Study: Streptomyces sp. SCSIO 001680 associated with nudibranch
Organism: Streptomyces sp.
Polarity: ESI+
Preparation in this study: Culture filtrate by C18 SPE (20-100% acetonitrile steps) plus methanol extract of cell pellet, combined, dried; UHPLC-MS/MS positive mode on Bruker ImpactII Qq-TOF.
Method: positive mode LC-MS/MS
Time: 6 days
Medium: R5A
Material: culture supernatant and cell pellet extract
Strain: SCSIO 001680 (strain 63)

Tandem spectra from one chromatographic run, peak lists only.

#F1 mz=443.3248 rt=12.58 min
(83.1041, 4),
(119.1572, 3),
(133.1663, 4),
(135.1808, 5),
(139.1379, 51),
(140.1409, 4),
(147.1758, 3),
(149.1184, 14),
(149.1913, 3),
(161.1875, 2),
(167.1226, 100),
(168.1275, 14),
(181.1338, 3),
(209.1576, 2),
(223.1697, 3),
(235.1668, 2),
(317.2313, 5),
(425.3143, 12),
(443.3234, 88)

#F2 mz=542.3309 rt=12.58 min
(119.1568, 5),
(130.1166, 6),
(133.1664, 4),
(143.1451, 2),
(145.1610, 2),
(147.1373, 4),
(156.1369, 24),
(168.1331, 4),
(170.1475, 4),
(172.1268, 11),
(174.1415, 6),
(182.1439, 8),
(186.1385, 3),
(194.1402, 6),
(196.1555, 28),
(208.1528, 5),
(210.1676, 18),
(212.1463, 38),
(222.1654, 3),
(226.1587, 11),
(236.1772, 2),
(262.1874, 2),
(280.1970, 2),
(322.1998, 4),
(342.2368, 1),
(360.2497, 2),
(524.3176, 4),
(542.3283, 100)

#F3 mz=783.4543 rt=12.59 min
(99.1261, 14),
(109.1410, 33),
(123.1498, 31),
(125.1648, 14),
(135.1446, 14),
(137.1229, 67),
(139.1381, 24),
(145.1618, 8),
(149.1548, 21),
(153.1116, 23),
(175.1617, 9),
(179.1549, 29),
(191.1521, 8),
(193.1680, 9),
(219.1762, 10),
(245.1867, 10),
(263.1932, 100),
(331.2086, 34),
(333.2241, 10),
(363.2314, 17),
(375.1931, 12),
(407.2170, 25),
(593.3470, 15),
(625.3712, 17),
(657.3954, 15),
(689.4229, 15),
(721.4479, 27),
(783.4507, 30)

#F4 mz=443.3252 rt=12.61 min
(83.1046, 4),
(119.1574, 3),
(133.1666, 4),
(135.1812, 6),
(139.1381, 51),
(140.1415, 4),
(147.1767, 4),
(149.1188, 15),
(149.1911, 4),
(161.1872, 2),
(167.1228, 100),
(168.1279, 15),
(181.1341, 4),
(209.1577, 2),
(223.1697, 3),
(235.1669, 2),
(317.2315, 4),
(359.2737, 2),
(425.3137, 13),
(443.3234, 88)

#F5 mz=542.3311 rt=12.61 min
(119.1571, 6),
(130.1165, 6),
(133.1659, 2),
(143.1458, 3),
(147.1390, 4),
(156.1370, 24),
(168.1331, 5),
(170.1482, 3),
(172.1268, 13),
(182.1441, 8),
(186.1377, 2),
(194.1412, 6),
(196.1558, 22),
(208.1521, 5),
(210.1680, 15),
(212.1465, 31),
(226.1600, 10),
(236.1817, 2),
(252.1712, 1),
(262.1890, 2),
(280.1960, 2),
(322.2000, 3),
(327.2467, 3),
(342.2387, 2),
(345.2553, 2),
(360.2476, 3),
(524.3226, 3),
(542.3288, 100)

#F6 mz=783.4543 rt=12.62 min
(99.1257, 13),
(109.1409, 22),
(113.1340, 9),
(123.1498, 24),
(125.1647, 14),
(135.1446, 12),
(137.1230, 59),
(139.1379, 21),
(149.1546, 21),
(151.1333, 17),
(153.1118, 17),
(179.1551, 27),
(183.1129, 10),
(193.1666, 9),
(245.1852, 13),
(247.1642, 8),
(263.1929, 100),
(331.2091, 34),
(333.2242, 9),
(363.2318, 16),
(407.2172, 23),
(593.3478, 12),
(625.3725, 16),
(657.3989, 12),
(669.3622, 9),
(689.4246, 12),
(721.4490, 22),
(783.4484, 28)

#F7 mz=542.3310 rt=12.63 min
(119.1568, 5),
(130.1159, 3),
(131.1514, 3),
(133.1662, 2),
(143.1464, 2),
(145.1612, 3),
(147.1380, 2),
(156.1368, 23),
(158.1512, 7),
(168.1325, 4),
(170.1481, 3),
(172.1266, 11),
(174.1409, 7),
(180.1294, 3),
(182.1438, 8),
(194.1405, 6),
(196.1554, 20),
(197.1603, 3),
(208.1533, 5),
(210.1679, 14),
(212.1465, 29),
(224.1808, 3),
(226.1595, 11),
(306.2082, 3),
(322.2005, 3),
(360.2483, 3),
(524.3190, 3),
(542.3281, 100)

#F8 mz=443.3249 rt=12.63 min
(139.1378, 49),
(149.1186, 12),
(161.1869, 2),
(167.1226, 100),
(181.1347, 3),
(223.1693, 3),
(317.2304, 5),
(425.3139, 11),
(443.3232, 78)

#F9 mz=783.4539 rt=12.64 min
(99.1254, 13),
(109.1409, 26),
(113.1343, 9),
(123.1497, 33),
(125.1644, 17),
(135.1449, 10),
(137.1228, 68),
(139.1378, 24),
(149.1544, 23),
(153.1119, 21),
(155.1271, 9),
(179.1552, 27),
(193.1665, 9),
(235.1671, 13),
(245.1859, 10),
(247.1647, 10),
(263.1927, 100),
(331.2084, 40),
(333.2249, 9),
(363.2313, 14),
(375.1936, 9),
(407.2155, 23),
(593.3457, 13),
(625.3708, 13),
(657.3970, 16),
(689.4235, 13),
(721.4492, 25),
(783.4490, 25)

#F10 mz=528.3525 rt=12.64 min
(119.1566, 8),
(130.1308, 13),
(134.1248, 15),
(145.1610, 6),
(156.1369, 14),
(158.1525, 9),
(160.1309, 10),
(172.1263, 16),
(174.1414, 14),
(182.1447, 6),
(186.1376, 100),
(196.1557, 11),
(198.1708, 13),
(200.1492, 10),
(210.1670, 12),
(212.1467, 28),
(226.1581, 26),
(252.1692, 5),
(278.1797, 4),
(492.3294, 4),
(510.3412, 30),
(528.3500, 60)

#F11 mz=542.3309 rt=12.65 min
(119.1569, 6),
(130.1314, 5),
(134.1249, 5),
(143.1461, 3),
(145.1612, 3),
(156.1368, 25),
(168.1332, 4),
(170.1474, 4),
(172.1263, 12),
(174.1407, 7),
(182.1442, 6),
(186.1381, 2),
(194.1414, 6),
(196.1556, 19),
(197.1599, 4),
(208.1526, 6),
(210.1676, 14),
(212.1464, 29),
(222.1648, 3),
(224.1806, 3),
(226.1591, 10),
(262.1896, 2),
(280.1962, 2),
(306.2066, 2),
(322.2003, 4),
(360.2482, 3),
(524.3201, 3),
(542.3281, 100)

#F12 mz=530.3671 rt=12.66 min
(119.1568, 4),
(131.1510, 3),
(133.1665, 6),
(145.1612, 4),
(147.1756, 3),
(156.1369, 18),
(160.1300, 3),
(170.1488, 3),
(172.1266, 15),
(174.1411, 12),
(182.1438, 6),
(186.1376, 31),
(194.1409, 5),
(196.1558, 15),
(198.1716, 5),
(200.1500, 4),
(208.1523, 5),
(210.1671, 13),
(212.1465, 32),
(226.1586, 16),
(228.1737, 3),
(240.1703, 3),
(360.2461, 3),
(494.3477, 5),
(510.3410, 7),
(512.3557, 17),
(528.3506, 15),
(530.3652, 100)

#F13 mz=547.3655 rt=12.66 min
(106.1431, 29),
(118.1366, 8),
(119.1565, 15),
(130.1314, 85),
(132.1461, 19),
(134.1247, 100),
(144.1416, 27),
(148.1349, 21),
(157.1565, 14),
(159.1721, 13),
(169.1523, 6),
(172.1263, 26),
(173.1823, 7),
(175.1976, 9),
(185.1794, 9),
(198.1710, 9),
(209.1724, 8),
(211.1875, 8),
(213.2034, 12),
(237.1957, 6),
(265.2230, 11),
(280.1957, 10),
(319.2612, 15),
(322.2006, 6),
(450.3233, 9),
(468.3316, 10),
(510.3401, 16),
(545.3468, 9)

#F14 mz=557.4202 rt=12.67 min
(144.1258, 63),
(156.1355, 5),
(161.1463, 100),
(181.2060, 4),
(187.1178, 5),
(196.1558, 4),
(212.1457, 9),
(281.2474, 6),
(327.2458, 40),
(341.2603, 62),
(345.2555, 18),
(355.2754, 34),
(359.2683, 24),
(373.2843, 11),
(526.3327, 11),
(557.4161, 75)

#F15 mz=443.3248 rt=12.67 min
(139.1380, 50),
(149.1175, 13),
(167.1220, 100),
(443.3240, 73)

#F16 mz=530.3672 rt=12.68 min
(119.1567, 5),
(131.1512, 3),
(133.1663, 6),
(145.1612, 5),
(147.1764, 3),
(156.1369, 19),
(158.1513, 6),
(159.1714, 3),
(168.1330, 4),
(170.1480, 3),
(172.1264, 15),
(174.1413, 10),
(180.1291, 3),
(182.1442, 6),
(186.1378, 10),
(194.1408, 6),
(196.1557, 20),
(197.1585, 3),
(208.1521, 5),
(210.1678, 14),
(212.1464, 30),
(224.1807, 3),
(226.1590, 12),
(294.2089, 3),
(494.3465, 7),
(512.3561, 21),
(528.3506, 4),
(530.3656, 100)

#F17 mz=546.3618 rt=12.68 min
(106.1434, 26),
(119.1573, 15),
(130.1315, 77),
(132.1465, 15),
(134.1250, 100),
(144.1419, 20),
(148.1346, 15),
(157.1466, 25),
(160.1308, 17),
(172.1264, 24),
(173.1322, 11),
(176.1203, 10),
(184.1599, 9),
(196.1561, 16),
(199.1904, 9),
(212.1467, 18),
(213.2031, 9),
(236.1769, 5),
(239.2128, 6),
(265.2240, 10),
(319.2618, 12),
(450.3205, 8),
(510.3425, 15),
(544.3451, 57)

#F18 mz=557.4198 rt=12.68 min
(130.1159, 57),
(144.1264, 73),
(161.1464, 100),
(181.2069, 9),
(198.2288, 6),
(212.1477, 7),
(323.2531, 14),
(327.2471, 21),
(341.2607, 98),
(355.2759, 26),
(359.2693, 43),
(373.2839, 12),
(557.4174, 91)

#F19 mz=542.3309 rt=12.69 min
(119.1562, 9),
(131.1516, 5),
(134.1254, 5),
(145.1616, 5),
(156.1371, 33),
(172.1258, 13),
(174.1413, 12),
(182.1450, 8),
(194.1406, 7),
(196.1561, 27),
(212.1467, 38),
(226.1591, 11),
(283.2888, 9),
(322.1978, 4),
(340.3364, 10),
(540.4257, 15),
(542.3286, 100)

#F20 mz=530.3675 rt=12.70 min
(119.1570, 4),
(131.1516, 2),
(133.1663, 5),
(145.1615, 4),
(147.1760, 2),
(156.1370, 20),
(159.1718, 3),
(168.1327, 3),
(170.1485, 3),
(172.1264, 15),
(174.1409, 9),
(180.1291, 3),
(182.1441, 6),
(186.1377, 3),
(194.1406, 6),
(196.1555, 19),
(197.1595, 3),
(208.1524, 4),
(209.1600, 4),
(210.1676, 13),
(212.1466, 29),
(224.1810, 3),
(226.1585, 10),
(228.1738, 3),
(294.2087, 3),
(494.3465, 7),
(512.3560, 23),
(530.3657, 100)

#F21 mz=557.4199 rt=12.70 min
(130.1164, 56),
(144.1262, 70),
(161.1465, 100),
(163.2026, 9),
(181.2069, 10),
(198.2283, 7),
(323.2538, 10),
(341.2604, 95),
(355.2744, 11),
(359.2691, 42),
(526.3361, 11),
(557.4169, 77)

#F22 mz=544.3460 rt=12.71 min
(130.1314, 7),
(134.1244, 11),
(156.1370, 27),
(170.1499, 4),
(172.1268, 17),
(182.1444, 6),
(194.1407, 9),
(196.1563, 19),
(210.1683, 14),
(212.1465, 35),
(226.1581, 14),
(322.1990, 5),
(508.3243, 4),
(526.3339, 11),
(542.3297, 15),
(544.3432, 100)

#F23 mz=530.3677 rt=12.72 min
(119.1571, 3),
(131.1513, 2),
(133.1664, 5),
(145.1612, 3),
(156.1370, 17),
(158.1515, 4),
(159.1722, 2),
(168.1329, 3),
(170.1482, 2),
(172.1266, 12),
(174.1412, 8),
(180.1292, 2),
(182.1445, 5),
(194.1409, 5),
(196.1560, 16),
(197.1600, 3),
(208.1528, 4),
(209.1596, 3),
(210.1678, 12),
(212.1465, 24),
(224.1804, 2),
(226.1591, 8),
(228.1745, 2),
(294.2089, 2),
(336.2138, 2),
(494.3469, 7),
(512.3564, 22),
(530.3663, 100)

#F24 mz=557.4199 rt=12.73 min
(130.1163, 49),
(144.1262, 59),
(161.1465, 83),
(163.2022, 7),
(181.2074, 8),
(187.1180, 6),
(198.2294, 6),
(212.1463, 5),
(310.2228, 6),
(323.2520, 11),
(341.2607, 100),
(359.2692, 44),
(526.3334, 10),
(557.4178, 65)

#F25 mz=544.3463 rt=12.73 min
(119.1584, 5),
(130.1326, 4),
(134.1238, 4),
(156.1373, 23),
(172.1268, 14),
(182.1445, 7),
(194.1412, 7),
(196.1557, 18),
(208.1535, 5),
(212.1469, 33),
(226.1586, 11),
(322.1995, 5),
(526.3336, 9),
(542.3275, 7),
(544.3445, 100)

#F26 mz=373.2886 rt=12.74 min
(123.1495, 8),
(133.1658, 5),
(135.1810, 9),
(139.1379, 10),
(147.1764, 4),
(151.1329, 19),
(166.1513, 23),
(291.2203, 9),
(373.2871, 100)

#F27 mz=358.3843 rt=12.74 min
(70.1653, 3),
(88.1641, 14),
(106.1644, 9),
(358.3831, 100)

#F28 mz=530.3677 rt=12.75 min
(119.1568, 4),
(133.1662, 5),
(145.1610, 3),
(156.1368, 18),
(158.1514, 5),
(168.1331, 3),
(170.1486, 3),
(172.1264, 13),
(174.1412, 9),
(180.1288, 2),
(182.1439, 5),
(183.1516, 3),
(186.1378, 2),
(194.1406, 5),
(196.1557, 17),
(197.1592, 3),
(208.1524, 4),
(209.1597, 4),
(210.1677, 12),
(212.1465, 25),
(224.1803, 3),
(226.1587, 8),
(228.1737, 2),
(294.2087, 2),
(336.2136, 2),
(494.3460, 7),
(512.3557, 22),
(530.3655, 100)

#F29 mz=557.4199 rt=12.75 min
(130.1163, 51),
(144.1262, 59),
(156.1367, 4),
(161.1467, 80),
(163.2020, 7),
(181.2062, 9),
(187.1183, 5),
(198.2288, 7),
(212.1472, 7),
(323.2524, 11),
(341.2610, 100),
(359.2694, 46),
(526.3337, 20),
(557.4173, 66)

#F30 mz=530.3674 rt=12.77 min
(119.1570, 5),
(131.1510, 4),
(133.1663, 7),
(145.1610, 5),
(147.1758, 3),
(156.1368, 25),
(168.1334, 4),
(170.1481, 3),
(172.1263, 19),
(174.1410, 11),
(180.1286, 3),
(182.1439, 6),
(186.1372, 3),
(194.1406, 7),
(196.1555, 25),
(197.1598, 3),
(208.1529, 6),
(209.1592, 5),
(210.1674, 17),
(212.1464, 36),
(224.1797, 3),
(226.1589, 12),
(228.1737, 3),
(294.2087, 3),
(360.2461, 3),
(494.3464, 7),
(512.3552, 25),
(530.3651, 100)

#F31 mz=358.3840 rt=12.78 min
(70.1662, 2),
(88.1638, 11),
(106.1639, 11),
(340.3742, 7),
(358.3828, 100)

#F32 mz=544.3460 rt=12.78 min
(119.1569, 3),
(156.1368, 17),
(170.1500, 3),
(172.1259, 14),
(174.1415, 9),
(182.1446, 5),
(194.1402, 7),
(196.1556, 14),
(208.1526, 5),
(210.1667, 12),
(212.1465, 28),
(226.1593, 13),
(322.2007, 3),
(508.3253, 4),
(526.3359, 9),
(544.3444, 100)

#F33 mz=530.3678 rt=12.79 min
(119.1571, 7),
(131.1515, 4),
(133.1665, 8),
(143.1463, 3),
(145.1615, 8),
(156.1369, 32),
(168.1331, 6),
(170.1486, 4),
(172.1265, 21),
(174.1410, 14),
(180.1286, 4),
(182.1444, 9),
(186.1381, 5),
(194.1409, 11),
(196.1559, 28),
(197.1612, 5),
(208.1516, 6),
(210.1680, 19),
(212.1465, 43),
(226.1591, 14),
(228.1752, 3),
(267.2375, 2),
(294.2089, 3),
(322.1996, 4),
(360.2496, 3),
(494.3468, 9),
(512.3556, 39),
(530.3652, 100)

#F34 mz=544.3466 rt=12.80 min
(119.1568, 4),
(131.1508, 3),
(143.1466, 3),
(156.1368, 22),
(168.1326, 3),
(172.1262, 14),
(174.1407, 9),
(182.1433, 7),
(184.1232, 2),
(194.1403, 7),
(196.1556, 17),
(208.1522, 5),
(210.1677, 14),
(212.1462, 33),
(226.1589, 12),
(240.1705, 2),
(262.1882, 1),
(278.1790, 2),
(306.2087, 3),
(322.2005, 4),
(526.3345, 10),
(544.3440, 100)

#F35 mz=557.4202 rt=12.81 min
(130.1165, 100),
(131.1192, 7),
(144.1264, 25),
(147.1362, 28),
(161.1469, 29),
(163.2016, 5),
(177.2132, 5),
(181.2067, 7),
(195.2188, 5),
(198.2288, 6),
(212.2407, 6),
(310.2232, 3),
(324.2374, 4),
(327.2466, 9),
(341.2609, 27),
(359.2687, 12),
(557.4177, 16)

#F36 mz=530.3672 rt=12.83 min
(119.1563, 5),
(131.1509, 4),
(135.1807, 7),
(145.1606, 7),
(156.1365, 26),
(168.1329, 4),
(172.1261, 20),
(174.1406, 13),
(180.1292, 3),
(182.1437, 8),
(185.1790, 3),
(194.1413, 7),
(196.1555, 23),
(197.1601, 5),
(208.1528, 6),
(210.1676, 17),
(212.1465, 45),
(226.1588, 16),
(228.1736, 4),
(240.1709, 2),
(322.2003, 12),
(360.2457, 3),
(376.2402, 3),
(390.2538, 2),
(494.3446, 13),
(512.3553, 100),
(530.3650, 50)

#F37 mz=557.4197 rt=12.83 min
(130.1160, 100),
(144.1261, 13),
(147.1356, 23),
(161.1458, 21),
(163.2011, 4),
(181.2064, 5),
(195.2179, 4),
(212.2404, 4),
(324.2368, 7),
(327.2462, 21),
(341.2605, 61),
(345.2559, 9),
(359.2689, 25),
(539.4105, 3),
(557.4166, 36)

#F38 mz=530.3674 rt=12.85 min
(119.1567, 5),
(131.1520, 3),
(135.1809, 7),
(143.1461, 2),
(145.1612, 5),
(156.1370, 22),
(168.1330, 4),
(170.1489, 4),
(172.1259, 17),
(174.1405, 10),
(180.1291, 3),
(182.1437, 7),
(185.1801, 2),
(194.1405, 7),
(196.1551, 23),
(197.1600, 4),
(199.1910, 3),
(208.1527, 5),
(210.1678, 17),
(212.1461, 40),
(226.1587, 12),
(240.1710, 2),
(322.1991, 13),
(360.2464, 3),
(376.2416, 3),
(494.3454, 13),
(512.3551, 100),
(530.3654, 33)

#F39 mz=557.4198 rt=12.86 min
(130.1160, 100),
(143.1432, 4),
(147.1358, 26),
(161.1465, 5),
(163.2019, 3),
(181.2062, 5),
(195.2187, 5),
(198.2283, 4),
(212.2406, 5),
(310.2230, 4),
(324.2358, 8),
(327.2464, 20),
(341.2605, 45),
(345.2547, 9),
(359.2692, 21),
(539.4070, 2),
(557.4168, 26)

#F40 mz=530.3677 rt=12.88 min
(119.1566, 4),
(131.1515, 2),
(135.1812, 7),
(145.1613, 4),
(156.1368, 18),
(168.1323, 4),
(170.1489, 3),
(172.1262, 14),
(174.1411, 9),
(182.1445, 6),
(185.1789, 3),
(194.1403, 6),
(196.1557, 19),
(197.1594, 3),
(199.1908, 2),
(208.1526, 5),
(210.1676, 13),
(212.1465, 36),
(224.1809, 3),
(226.1588, 10),
(228.1726, 2),
(322.1994, 12),
(346.2321, 2),
(360.2470, 3),
(430.2830, 2),
(494.3467, 13),
(512.3554, 100),
(530.3654, 17)

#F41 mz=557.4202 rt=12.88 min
(130.1160, 100),
(135.1811, 2),
(147.1357, 26),
(161.1461, 3),
(181.2068, 5),
(212.2405, 4),
(310.2225, 4),
(324.2364, 7),
(327.2463, 22),
(341.2603, 38),
(345.2554, 9),
(355.2739, 3),
(359.2685, 19),
(557.4160, 25)

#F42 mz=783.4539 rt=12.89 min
(99.1257, 10),
(109.1411, 22),
(113.1342, 10),
(123.1497, 24),
(125.1643, 17),
(133.1668, 9),
(135.1440, 12),
(137.1231, 55),
(139.1382, 17),
(149.1551, 24),
(153.1115, 21),
(175.1617, 8),
(179.1553, 25),
(191.1506, 9),
(193.1665, 17),
(219.1760, 8),
(245.1850, 11),
(263.1930, 100),
(331.2089, 25),
(345.2221, 15),
(363.2334, 13),
(377.2459, 9),
(421.2314, 13),
(625.3710, 8),
(657.3972, 10),
(721.4486, 10),
(751.4229, 12),
(783.4493, 30)

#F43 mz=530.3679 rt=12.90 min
(119.1567, 6),
(135.1804, 7),
(145.1610, 6),
(156.1368, 22),
(160.1310, 2),
(168.1324, 4),
(170.1494, 3),
(172.1266, 19),
(174.1407, 10),
(180.1292, 3),
(182.1444, 7),
(185.1793, 3),
(194.1412, 6),
(196.1557, 22),
(199.1915, 3),
(209.1598, 5),
(210.1675, 17),
(212.1462, 39),
(226.1584, 12),
(228.1756, 3),
(240.1714, 2),
(306.2074, 2),
(322.1999, 13),
(360.2472, 3),
(378.2538, 3),
(494.3454, 13),
(512.3550, 100),
(530.3640, 21)

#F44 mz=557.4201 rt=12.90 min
(130.1160, 100),
(147.1357, 24),
(195.2186, 5),
(212.2400, 5),
(324.2352, 6),
(327.2468, 13),
(341.2602, 40),
(359.2684, 19),
(557.4166, 25)

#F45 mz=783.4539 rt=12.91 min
(99.1255, 14),
(109.1412, 24),
(113.1341, 10),
(123.1495, 23),
(125.1643, 16),
(135.1444, 11),
(137.1228, 60),
(139.1379, 17),
(149.1545, 23),
(151.1328, 14),
(153.1115, 22),
(179.1548, 23),
(193.1668, 18),
(219.1758, 10),
(245.1862, 9),
(263.1929, 100),
(331.2090, 24),
(345.2234, 16),
(363.2321, 15),
(407.2177, 10),
(421.2308, 13),
(439.2409, 11),
(471.2650, 8),
(657.3961, 12),
(689.4221, 9),
(721.4474, 10),
(751.4202, 11),
(783.4460, 31)

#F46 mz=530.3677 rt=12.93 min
(135.1814, 6),
(145.1618, 7),
(156.1369, 27),
(160.1299, 7),
(172.1265, 24),
(174.1411, 12),
(182.1436, 7),
(194.1400, 8),
(196.1556, 21),
(208.1513, 6),
(210.1673, 21),
(212.1461, 44),
(226.1587, 18),
(228.1736, 3),
(322.2003, 12),
(494.3449, 14),
(512.3554, 100),
(530.3650, 51)

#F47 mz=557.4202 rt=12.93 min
(130.1163, 100),
(147.1362, 23),
(181.2071, 6),
(212.2398, 6),
(327.2461, 16),
(341.2599, 37),
(345.2552, 8),
(359.2684, 18),
(557.4158, 23)

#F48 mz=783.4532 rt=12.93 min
(99.1259, 11),
(109.1412, 32),
(113.1338, 13),
(123.1496, 25),
(125.1646, 13),
(133.1661, 9),
(137.1230, 52),
(139.1378, 19),
(149.1549, 28),
(151.1335, 13),
(153.1118, 25),
(159.1722, 9),
(179.1550, 23),
(193.1672, 20),
(219.1776, 10),
(245.1862, 11),
(263.1928, 100),
(331.2094, 30),
(345.2226, 10),
(363.2319, 19),
(407.2163, 11),
(439.2411, 10),
(593.3502, 9),
(657.3962, 10),
(689.4214, 10),
(721.4489, 14),
(751.4218, 9),
(783.4468, 28)

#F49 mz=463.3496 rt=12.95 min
(113.1337, 42),
(133.1661, 33),
(135.1812, 35),
(141.1159, 18),
(147.1765, 29),
(149.1907, 23),
(151.1332, 6),
(153.1839, 4),
(161.1867, 12),
(163.2017, 8),
(173.1830, 13),
(177.2116, 9),
(189.2101, 10),
(203.2219, 13),
(241.2283, 6),
(257.2545, 7),
(275.2651, 7),
(343.3157, 19),
(361.3243, 62),
(395.3059, 20),
(413.3144, 100),
(445.3386, 70)

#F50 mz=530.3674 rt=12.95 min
(119.1574, 7),
(131.1518, 4),
(135.1807, 5),
(145.1617, 5),
(156.1371, 25),
(160.1312, 5),
(172.1268, 29),
(174.1415, 13),
(182.1442, 9),
(185.1790, 4),
(194.1412, 8),
(196.1562, 28),
(208.1528, 6),
(210.1673, 23),
(212.1465, 51),
(226.1591, 19),
(228.1754, 3),
(240.1713, 4),
(322.2006, 16),
(494.3474, 12),
(512.3559, 79),
(530.3658, 100)

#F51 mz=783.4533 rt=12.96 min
(99.1259, 12),
(109.1410, 35),
(113.1343, 11),
(123.1500, 20),
(125.1648, 12),
(133.1665, 9),
(135.1448, 10),
(137.1231, 52),
(139.1386, 19),
(149.1543, 20),
(151.1334, 17),
(153.1120, 35),
(179.1559, 25),
(193.1671, 15),
(245.1866, 10),
(263.1929, 100),
(319.2107, 10),
(331.2093, 32),
(345.2233, 9),
(363.2311, 16),
(407.2176, 13),
(439.2406, 10),
(471.2652, 10),
(625.3752, 9),
(657.3988, 9),
(721.4501, 10),
(751.4222, 11),
(783.4481, 31)
